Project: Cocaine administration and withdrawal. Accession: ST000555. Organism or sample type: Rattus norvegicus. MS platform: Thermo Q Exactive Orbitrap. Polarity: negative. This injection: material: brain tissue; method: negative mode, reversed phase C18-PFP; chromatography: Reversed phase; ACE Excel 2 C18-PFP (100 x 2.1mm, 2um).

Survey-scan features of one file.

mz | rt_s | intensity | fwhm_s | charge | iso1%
898.6 | 221 | 1.7e4 | 3 | - | -
934.3 | 221 | 3.8e4 | 4 | 1 | 23
915.8 | 221 | 3.6e4 | 3 | 1 | 30
903.5 | 221 | 9.0e3 | 2 | 1 | 59
955.8 | 221 | 7.0e3 | 2 | - | -
944.7 | 222 | 9.5e3 | 4 | 1 | 87
831.0 | 222 | 7.9e3 | 2 | - | -
197.1 | 222 | 7.4e3 | 2 | - | -
933.6 | 222 | 3.7e4 | 2 | - | -
143.1 | 222 | 1.8e4 | 4 | - | -
969.2 | 222 | 1.8e4 | 3 | 1 | 77
405.2 | 222 | 1.5e4 | 3 | 1 | 32
581.3 | 223 | 1.1e4 | 2 | 1 | 30
777.5 | 223 | 3.9e4 | 2 | 1 | 13
881.4 | 223 | 1.9e4 | 4 | 1 | 18
993.8 | 223 | 1.2e4 | 2 | - | -
745.2 | 223 | 1.1e4 | 4 | - | -
853.2 | 223 | 1.1e4 | 2 | - | -
844.2 | 223 | 6.8e3 | 3 | - | -
881.8 | 224 | 2.9e4 | 2 | 1 | 12
621.8 | 224 | 1.5e4 | 1 | - | -
806.2 | 225 | 2.9e4 | 2 | 1 | 15
879.3 | 225 | 9.3e3 | 2 | - | -
905.3 | 225 | 8.1e3 | 3 | 1 | 55
755.3 | 225 | 1.5e4 | 2 | - | -
601.4 | 225 | 7.8e3 | 3 | - | -
956.9 | 225 | 5.8e3 | 4 | - | -
751.4 | 226 | 2.4e4 | 2 | 1 | 21
241.1 | 226 | 2.1e4 | 2 | 1 | 20
600.9 | 226 | 8.1e3 | 3 | - | -
746.7 | 226 | 6.4e3 | 2 | - | -
802.2 | 227 | 2.8e4 | 2 | 1 | 22
641.6 | 227 | 9.7e3 | 2 | - | -
872.4 | 227 | 6.4e3 | 2 | 1 | 36
830.8 | 227 | 3.3e4 | 2 | 1 | 14
973.8 | 228 | 2.3e4 | 3 | 1 | 40
820.4 | 228 | 1.6e4 | 4 | 1 | 41
831.4 | 228 | 8.4e3 | 4 | - | -
330.2 | 228 | 7.1e3 | 2 | - | -
968.9 | 228 | 6.4e3 | 4 | - | -
780.0 | 229 | 1.3e4 | 2 | - | -
969.2 | 229 | 1.2e4 | 3 | 1 | 22
491.7 | 229 | 1.1e4 | 2 | - | -
532.4 | 230 | 1.9e4 | 2 | 1 | 17
889.1 | 230 | 1.1e4 | 3 | - | -
657.4 | 230 | 8.4e3 | 3 | - | -
439.3 | 230 | 5.7e3 | 3 | - | -
887.8 | 231 | 3.9e4 | 3 | 1 | 23
281.2 | 231 | 1.9e4 | 3 | 1 | 17
698.2 | 231 | 1.8e4 | 2 | 1 | 18
999.8 | 231 | 8.1e3 | 2 | - | -
558.2 | 231 | 5.8e3 | 2 | - | -
987.5 | 231 | 2.1e4 | 2 | 1 | 81
708.4 | 231 | 9.2e3 | 3 | - | -
661.4 | 231 | 5.9e3 | 3 | - | -
999.2 | 232 | 1.6e4 | 3 | - | -
599.2 | 232 | 1.1e4 | 3 | - | -
249.1 | 232 | 7.6e3 | 3 | - | -
944.4 | 232 | 6.4e3 | 2 | 1 | 40
749.7 | 232 | 6.0e3 | 3 | - | -
860.3 | 232 | 5.9e3 | 2 | 1 | 75
762.5 | 232 | 3.0e4 | 2 | - | -
609.9 | 232 | 3.0e4 | 2 | 1 | 9
749.0 | 232 | 2.3e4 | 2 | - | -
364.2 | 232 | 1.6e4 | 2 | 1 | 23
598.9 | 232 | 1.2e4 | 3 | - | -
927.3 | 232 | 6.8e3 | 2 | - | -
346.1 | 233 | 1.6e4 | 2 | 1 | 27
744.8 | 233 | 1.2e4 | 1 | - | -
570.3 | 233 | 6.0e3 | 3 | 1 | 53
477.4 | 233 | 2.9e4 | 2 | 1 | 28
813.4 | 233 | 2.0e4 | 2 | - | -
808.7 | 233 | 6.7e3 | 2 | - | -
499.3 | 233 | 6.2e3 | 3 | 1 | 38
363.3 | 233 | 5.7e3 | 3 | - | -
430.3 | 234 | 8.4e3 | 3 | 1 | 34
636.3 | 234 | 7.7e3 | 2 | - | -
238.3 | 234 | 5.8e3 | 3 | - | -
411.3 | 234 | 6.2e3 | 2 | - | -
885.0 | 235 | 1.1e4 | 2 | 1 | 22
250.7 | 235 | 1.1e4 | 5 | - | -
931.4 | 235 | 8.3e3 | 2 | - | -
592.8 | 235 | 7.4e3 | 3 | - | -
809.5 | 236 | 8.3e3 | 5 | - | -
373.3 | 236 | 6.9e3 | 2 | - | -
518.2 | 236 | 6.7e3 | 3 | - | -
639.4 | 236 | 1.2e4 | 2 | - | -
692.5 | 236 | 8.8e3 | 2 | 1 | 49
781.8 | 236 | 5.8e3 | 2 | - | -
852.6 | 237 | 1.2e4 | 2 | 1 | 53
851.4 | 237 | 6.9e3 | 2 | - | -
850.0 | 237 | 6.4e3 | 3 | - | -
759.0 | 237 | 6.1e3 | 2 | - | -
586.0 | 237 | 6.1e3 | 5 | - | -
637.1 | 237 | 1.3e4 | 3 | - | -
974.4 | 237 | 6.8e3 | 4 | - | -
543.9 | 238 | 1.9e4 | 3 | - | -
629.8 | 238 | 1.4e4 | 3 | 1 | 10
849.4 | 238 | 8.5e3 | 2 | - | -
991.7 | 238 | 8.4e3 | 4 | - | -
731.0 | 238 | 3.0e4 | 2 | 1 | 13
974.9 | 238 | 2.9e4 | 3 | 1 | 23
980.9 | 238 | 2.3e4 | 2 | 1 | 36
265.0 | 238 | 1.8e4 | 2 | - | -
584.8 | 238 | 1.3e4 | 2 | - | -
834.3 | 238 | 1.2e4 | 3 | 1 | 16
838.0 | 238 | 1.0e4 | 5 | - | -
224.1 | 238 | 6.1e3 | 3 | - | -
670.4 | 239 | 1.2e4 | 2 | - | -
783.6 | 239 | 6.9e3 | 2 | - | -
242.2 | 239 | 1.0e4 | 2 | - | -
727.1 | 239 | 9.3e3 | 2 | - | -
274.2 | 240 | 1.8e4 | 2 | 1 | 20
444.3 | 240 | 1.2e4 | 2 | 1 | 34
298.2 | 240 | 1.1e4 | 2 | - | -
896.0 | 240 | 6.3e3 | 4 | - | -
862.8 | 241 | 2.2e4 | 2 | - | -
647.0 | 241 | 9.7e3 | 3 | - | -
896.9 | 241 | 7.2e3 | 3 | - | -
930.5 | 242 | 2.4e4 | 3 | 1 | 26
697.7 | 242 | 1.3e4 | 3 | - | -
883.5 | 242 | 3.0e4 | 3 | 1 | 48
766.5 | 242 | 3.0e4 | 2 | - | -
574.5 | 242 | 1.1e4 | 2 | - | -
974.0 | 242 | 8.8e3 | 2 | - | -
282.2 | 242 | 6.6e3 | 2 | - | -
806.5 | 243 | 9.1e3 | 3 | 1 | 35
791.5 | 243 | 7.8e3 | 3 | - | -
905.6 | 243 | 7.0e3 | 2 | - | -
442.3 | 243 | 1.6e4 | 2 | - | -
757.7 | 243 | 8.7e3 | 2 | - | -
332.2 | 244 | 2.0e4 | 2 | 1 | 22
781.1 | 244 | 1.6e4 | 3 | - | -
845.5 | 244 | 1.2e4 | 4 | - | -
939.7 | 244 | 6.8e3 | 2 | - | -
845.2 | 244 | 1.8e4 | 2 | 1 | 29
794.8 | 244 | 1.2e4 | 3 | 1 | 15
733.6 | 244 | 9.5e3 | 2 | - | -
940.4 | 244 | 9.4e3 | 2 | - | -
229.0 | 244 | 7.1e3 | 13 | - | -
204.1 | 244 | 9.5e3 | 3 | - | -
355.2 | 244 | 6.7e3 | 2 | - | -
253.1 | 245 | 1.3e4 | 2 | - | -
827.7 | 245 | 1.0e4 | 4 | - | -
161.1 | 245 | 6.0e3 | 5 | - | -
155.1 | 245 | 1.5e4 | 3 | - | -
410.3 | 245 | 1.1e4 | 2 | - | -
413.4 | 245 | 5.8e3 | 2 | - | -
271.2 | 246 | 1.7e4 | 2 | 1 | 16
637.1 | 246 | 9.2e3 | 5 | - | -
828.5 | 246 | 8.4e3 | 4 | 1 | 37
571.2 | 246 | 7.9e3 | 4 | - | -
531.3 | 247 | 3.4e4 | 3 | 1 | 26
984.3 | 247 | 1.5e4 | 2 | 1 | 28
593.0 | 247 | 1.3e4 | 3 | - | -
321.2 | 247 | 9.6e3 | 2 | 1 | 24
614.7 | 247 | 7.6e3 | 4 | 1 | 44
838.6 | 247 | 1.4e4 | 4 | 1 | 42
706.2 | 247 | 7.7e3 | 3 | - | -
930.3 | 248 | 9.6e3 | 3 | - | -
767.5 | 248 | 9.0e3 | 2 | - | -
774.7 | 248 | 6.2e3 | 2 | - | -
274.1 | 248 | 3.7e4 | 2 | 1 | 18
143.1 | 248 | 1.7e4 | 3 | - | -
869.9 | 248 | 1.5e4 | 3 | - | -
442.3 | 248 | 1.3e4 | 2 | 1 | 42
906.4 | 248 | 1.1e4 | 3 | - | -
628.9 | 248 | 1.0e4 | 4 | - | -
141.1 | 248 | 9.3e3 | 2 | - | -
544.3 | 248 | 8.2e3 | 3 | 1 | 39
782.3 | 248 | 7.2e3 | 2 | - | -
305.3 | 248 | 6.2e3 | 3 | 1 | 23
594.3 | 248 | 3.2e4 | 2 | 1 | 21
700.8 | 248 | 2.1e4 | 2 | 1 | 17
296.6 | 248 | 1.6e4 | 2 | - | -
362.3 | 248 | 7.4e3 | 2 | - | -
616.3 | 248 | 7.1e3 | 3 | 1 | 41
819.3 | 248 | 7.0e3 | 3 | - | -
768.5 | 249 | 1.5e4 | 3 | - | -
294.2 | 249 | 8.4e3 | 2 | - | -
410.3 | 249 | 3.2e4 | 2 | 1 | 27
950.0 | 249 | 1.3e4 | 3 | - | -
127.1 | 250 | 5.9e3 | 2 | - | -
466.3 | 251 | 1.5e4 | 2 | 1 | 27
589.3 | 251 | 7.9e3 | 2 | 1 | 49
791.7 | 251 | 7.6e3 | 2 | - | -
314.2 | 251 | 7.4e3 | 2 | - | -
791.1 | 252 | 8.4e3 | 3 | 1 | 30
228.9 | 252 | 7.8e3 | 5 | - | -
493.4 | 252 | 6.8e3 | 3 | 1 | 52
471.4 | 253 | 2.3e4 | 3 | 1 | 29
257.2 | 253 | 1.0e4 | 2 | 1 | 21
446.3 | 253 | 2.6e4 | 2 | 1 | 39
385.1 | 253 | 2.6e4 | 2 | 1 | 22
871.7 | 254 | 1.2e4 | 1 | 1 | 50
307.2 | 254 | 8.3e3 | 2 | - | -
297.2 | 254 | 6.2e3 | 3 | - | -
414.3 | 255 | 3.3e4 | 3 | 1 | 31
436.4 | 255 | 9.4e3 | 2 | - | -
809.2 | 255 | 6.3e3 | 3 | - | -
804.0 | 256 | 3.5e4 | 2 | 1 | 42
602.8 | 256 | 2.3e4 | 2 | - | -
413.2 | 256 | 1.3e4 | 2 | - | -
401.2 | 256 | 6.8e3 | 4 | 1 | 31
281.2 | 257 | 2.6e4 | 2 | 1 | 12
357.2 | 257 | 1.6e4 | 3 | 1 | 30
253.2 | 257 | 8.7e3 | 2 | - | -
987.4 | 257 | 7.2e3 | 3 | - | -
986.5 | 257 | 6.6e3 | 2 | - | -
431.2 | 257 | 8.9e3 | 2 | 1 | 40
549.4 | 258 | 3.4e4 | 2 | 1 | 41
571.4 | 258 | 7.8e3 | 3 | 1 | 45
471.4 | 259 | 6.7e3 | 3 | - | -
347.2 | 259 | 8.8e3 | 2 | - | -
276.2 | 259 | 6.1e3 | 2 | 1 | 24
487.3 | 260 | 1.2e4 | 2 | 1 | 45
299.2 | 260 | 7.8e3 | 3 | 1 | 27
404.3 | 260 | 7.1e3 | 2 | - | -
314.1 | 260 | 1.1e4 | 2 | 1 | 32
336.1 | 260 | 6.3e3 | 3 | - | -
509.4 | 260 | 6.2e3 | 3 | - | -
423.3 | 261 | 1.8e4 | 2 | 1 | 31
410.3 | 261 | 1.1e4 | 5 | 1 | 40
414.3 | 261 | 1.1e4 | 3 | - | -
587.1 | 261 | 6.1e3 | 2 | - | -
228.8 | 261 | 9.3e3 | 9 | - | -
397.2 | 261 | 8.7e3 | 3 | 1 | 29
252.1 | 262 | 8.9e3 | 4 | - | -
227.2 | 262 | 8.5e3 | 8 | - | -
744.8 | 262 | 8.1e3 | 4 | - | -
226.2 | 263 | 1.8e4 | 2 | - | -
351.2 | 263 | 1.4e4 | 2 | 1 | 15
242.2 | 263 | 1.3e4 | 2 | - | -
342.0 | 263 | 8.3e3 | 3 | - | -
329.3 | 263 | 6.2e3 | 3 | - | -
229.0 | 264 | 2.5e4 | 2 | - | -
206.3 | 264 | 6.5e3 | 3 | - | -
142.2 | 264 | 4.0e4 | 2 | - | -
307.2 | 264 | 3.1e4 | 2 | 1 | 15
413.2 | 264 | 1.1e4 | 2 | - | -
331.2 | 264 | 2.8e4 | 2 | 1 | 25
313.0 | 264 | 7.7e3 | 3 | - | -
353.1 | 264 | 5.9e3 | 2 | - | -
297.2 | 265 | 1.4e4 | 2 | 1 | 32
346.0 | 265 | 1.2e4 | 2 | - | -
955.3 | 266 | 1.6e4 | 2 | - | -
350.2 | 266 | 9.0e3 | 3 | - | -
809.2 | 266 | 5.7e3 | 1 | - | -
493.3 | 267 | 3.8e4 | 2 | 1 | 32
235.2 | 267 | 2.6e4 | 2 | - | -
304.2 | 267 | 1.4e4 | 2 | - | -
187.1 | 267 | 1.2e4 | 2 | - | -
515.3 | 267 | 8.9e3 | 2 | - | -
466.3 | 267 | 8.8e3 | 2 | - | -
154.1 | 267 | 6.9e3 | 3 | - | -
621.2 | 267 | 6.8e3 | 2 | - | -
572.1 | 267 | 6.8e3 | 2 | - | -
188.2 | 267 | 6.7e3 | 2 | - | -
970.7 | 268 | 1.1e4 | 3 | 1 | 35
228.8 | 268 | 9.3e3 | 2 | - | -
239.1 | 268 | 7.5e3 | 3 | - | -
338.3 | 269 | 6.4e3 | 2 | - | -
515.3 | 271 | 4.0e4 | 2 | 1 | 26
598.9 | 271 | 1.7e4 | 2 | 1 | 43
528.3 | 271 | 1.3e4 | 2 | 1 | 37
621.2 | 271 | 1.1e4 | 2 | 1 | 34
704.6 | 271 | 7.2e3 | 3 | 1 | 49
550.4 | 271 | 6.6e3 | 2 | - | -
727.1 | 271 | 6.3e3 | 3 | - | -
555.3 | 271 | 6.2e3 | 4 | 1 | 53
449.3 | 271 | 6.1e3 | 3 | 1 | 42
987.4 | 272 | 7.0e3 | 3 | 1 | 77
355.3 | 272 | 2.4e4 | 2 | 1 | 38
166.1 | 272 | 2.3e4 | 2 | - | -
424.3 | 272 | 2.1e4 | 2 | - | -
392.3 | 272 | 1.4e4 | 2 | 1 | 34
461.1 | 272 | 8.7e3 | 3 | 1 | 45
446.3 | 272 | 7.1e3 | 4 | - | -
367.2 | 272 | 9.8e3 | 2 | 1 | 37
390.2 | 272 | 5.9e3 | 3 | - | -
444.3 | 273 | 2.3e4 | 2 | 1 | 34
268.0 | 273 | 5.7e3 | 2 | - | -
341.1 | 273 | 2.0e4 | 2 | 1 | 24
761.4 | 273 | 7.8e3 | 5 | - | -
436.3 | 273 | 7.6e3 | 3 | - | -
228.9 | 274 | 1.2e4 | 6 | - | -
952.6 | 274 | 6.8e3 | 5 | - | -
440.5 | 274 | 6.5e3 | 7 | - | -
952.0 | 274 | 6.2e3 | 5 | - | -
246.1 | 275 | 1.8e4 | 2 | - | -
211.1 | 275 | 1.8e4 | 2 | - | -
357.1 | 275 | 7.3e3 | 3 | - | -
484.7 | 275 | 5.7e3 | 7 | - | -
403.3 | 275 | 2.1e4 | 2 | 1 | 21
215.2 | 275 | 1.4e4 | 3 | - | -
283.3 | 275 | 1.1e4 | 5 | - | -
425.3 | 275 | 7.8e3 | 6 | - | -
307.2 | 276 | 1.5e4 | 2 | 1 | 25
476.3 | 276 | 7.7e3 | 2 | - | -
262.1 | 277 | 1.0e4 | 2 | - | -
401.0 | 277 | 8.1e3 | 22 | 1 | 40
424.3 | 277 | 6.8e3 | 4 | - | -
278.2 | 278 | 9.7e3 | 2 | - | -
474.3 | 278 | 7.0e3 | 8 | - | -
825.2 | 278 | 6.7e3 | 2 | - | -
621.5 | 278 | 3.2e4 | 2 | 1 | 41
452.2 | 278 | 8.8e3 | 4 | - | -
310.3 | 278 | 7.2e3 | 2 | - | -
187.1 | 278 | 6.6e3 | 3 | - | -
226.2 | 278 | 8.4e3 | 2 | - | -
631.2 | 279 | 7.6e3 | 3 | 1 | 64
463.4 | 279 | 6.1e3 | 6 | - | -
587.0 | 279 | 2.9e4 | 2 | 1 | 36
609.4 | 279 | 2.0e4 | 2 | 1 | 61
421.2 | 279 | 9.2e3 | 2 | - | -
504.6 | 279 | 8.7e3 | 4 | - | -
463.2 | 279 | 8.6e3 | 3 | - | -
236.2 | 279 | 8.4e3 | 2 | - | -
221.2 | 279 | 7.9e3 | 2 | - | -
413.2 | 279 | 6.2e3 | 3 | - | -
299.3 | 280 | 2.4e4 | 2 | 1 | 18
626.9 | 280 | 1.1e4 | 2 | - | -
667.2 | 280 | 1.0e4 | 2 | 1 | 43
649.4 | 280 | 9.2e3 | 2 | 1 | 58
755.0 | 280 | 7.8e3 | 4 | 1 | 69
416.3 | 280 | 7.5e3 | 3 | - | -
391.2 | 280 | 7.1e3 | 3 | - | -
671.3 | 280 | 6.5e3 | 4 | - | -
338.2 | 280 | 6.3e3 | 3 | - | -
416.9 | 280 | 2.8e4 | 2 | 1 | 31
439.2 | 280 | 1.9e4 | 2 | - | -
689.4 | 280 | 1.0e4 | 4 | 1 | 43
522.7 | 280 | 1.0e4 | 3 | 1 | 39
373.2 | 280 | 7.0e3 | 2 | - | -
375.2 | 281 | 7.2e3 | 2 | - | -
593.1 | 281 | 6.1e3 | 2 | 1 | 45
357.2 | 282 | 1.7e4 | 4 | 1 | 27
382.2 | 283 | 7.5e3 | 2 | - | -
269.1 | 283 | 6.8e3 | 2 | - | -
364.2 | 283 | 3.4e4 | 2 | 1 | 23
167.0 | 283 | 1.3e4 | 7 | - | -
448.0 | 283 | 7.4e3 | 3 | 1 | 47
448.2 | 283 | 6.9e3 | 4 | - | -
339.3 | 283 | 6.9e3 | 2 | - | -
441.1 | 283 | 6.3e3 | 10 | 1 | 47
422.3 | 284 | 3.8e4 | 2 | 1 | 31
315.2 | 284 | 7.5e3 | 4 | - | -
992.2 | 284 | 6.2e3 | 3 | - | -
271.2 | 284 | 5.8e3 | 2 | - | -
440.4 | 284 | 8.0e3 | 14 | - | -
301.2 | 285 | 1.2e4 | 3 | - | -
356.8 | 286 | 1.0e4 | 14 | - | -
193.1 | 287 | 6.0e3 | 2 | - | -
425.1 | 287 | 2.1e4 | 2 | 1 | 28
356.4 | 287 | 2.0e4 | 2 | - | -
213.2 | 287 | 1.7e4 | 2 | - | -
340.3 | 287 | 6.5e3 | 7 | - | -
303.2 | 287 | 6.2e3 | 2 | - | -
362.9 | 288 | 1.6e4 | 1 | - | -
362.3 | 288 | 6.3e3 | 3 | - | -
359.3 | 288 | 3.4e4 | 2 | 1 | 25
250.8 | 288 | 1.3e4 | 11 | - | -
374.3 | 289 | 1.9e4 | 2 | 1 | 37
227.2 | 289 | 1.8e4 | 2 | - | -
502.3 | 289 | 1.1e4 | 2 | - | -
348.1 | 289 | 8.9e3 | 2 | - | -
350.1 | 289 | 7.3e3 | 3 | - | -
466.0 | 289 | 6.2e3 | 4 | - | -
506.2 | 289 | 1.2e4 | 3 | - | -
907.3 | 289 | 7.9e3 | 2 | - | -
317.2 | 290 | 9.3e3 | 2 | - | -
471.3 | 290 | 6.7e3 | 2 | - | -
209.1 | 290 | 6.4e3 | 2 | - | -
405.3 | 290 | 1.6e4 | 3 | 1 | 44
402.2 | 290 | 1.1e4 | 4 | - | -
861.7 | 290 | 7.0e3 | 3 | - | -
345.5 | 290 | 3.2e4 | 2 | 1 | 18
343.5 | 290 | 1.9e4 | 2 | - | -
344.5 | 290 | 1.9e4 | 2 | - | -
342.4 | 290 | 1.0e4 | 3 | - | -
260.2 | 290 | 7.6e3 | 3 | - | -
341.4 | 290 | 7.5e3 | 3 | - | -
367.3 | 290 | 6.7e3 | 2 | - | -
999.8 | 291 | 3.1e4 | 2 | - | -
322.3 | 291 | 6.6e3 | 2 | - | -
213.1 | 292 | 4.1e4 | 2 | 1 | 14
693.4 | 292 | 1.9e4 | 3 | 1 | 42
325.3 | 292 | 1.1e4 | 2 | - | -
441.3 | 292 | 1.1e4 | 2 | - | -
524.8 | 292 | 7.9e3 | 3 | - | -
388.3 | 292 | 7.6e3 | 3 | - | -
453.4 | 292 | 7.4e3 | 2 | - | -
337.3 | 292 | 1.9e4 | 2 | 1 | 28
915.1 | 292 | 7.4e3 | 2 | - | -
912.3 | 292 | 6.3e3 | 4 | - | -
857.7 | 292 | 6.0e3 | 2 | - | -
298.2 | 293 | 1.2e4 | 3 | - | -
477.3 | 293 | 1.1e4 | 2 | - | -
239.2 | 293 | 7.7e3 | 3 | - | -
431.3 | 293 | 6.8e3 | 3 | - | -
